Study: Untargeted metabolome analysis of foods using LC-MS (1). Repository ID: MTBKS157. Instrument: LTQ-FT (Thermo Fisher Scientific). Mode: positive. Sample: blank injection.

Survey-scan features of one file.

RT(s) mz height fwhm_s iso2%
3586 1380.996 3.5e3 21 -
3586 502.197 2.5e3 51 -
3592 920.688 2.5e3 17 -
3594 613.780 2.6e3 36 -
3595 690.503 4.3e3 11 -
3595 552.407 3.1e3 9 -
3597 613.791 5.0e3 17 -
3597 394.586 3.7e3 30 -
3597 424.935 2.9e3 17 -
3601 424.954 3.6e3 34 -
3605 789.168 4.7e3 37 -
3605 424.945 3.7e3 15 -
3605 394.592 3.6e3 37 -
3605 502.204 2.5e3 13 -
3614 502.216 2.6e3 19 -
3616 613.816 6.0e3 24 -
3616 552.437 4.1e3 26 -
3616 394.601 3.6e3 22 -
3620 424.936 3.3e3 10 -
3624 613.777 5.7e3 12 -
3624 690.494 5.6e3 8 -
3624 552.401 3.4e3 14 -
3624 440.267 2.9e3 34 -
3626 392.287 3.0e3 10 -
3629 690.524 6.1e3 21 -
3631 394.593 3.4e3 29 -
3631 502.209 2.6e3 15 -
3633 789.177 5.1e3 60 -
3635 1381.010 3.5e3 26 -
3637 460.362 2.9e3 13 -
3637 1104.837 2.6e3 21 -
3637 502.216 2.6e3 9 -
3639 552.432 4.7e3 21 -
3639 424.954 3.5e3 21 -
3642 690.523 5.1e3 9 -
3644 789.162 4.2e3 9 -
3644 552.422 3.3e3 9 -
3646 396.259 2.8e3 17 -
3648 552.441 4.0e3 32 -
3648 394.602 3.5e3 22 -
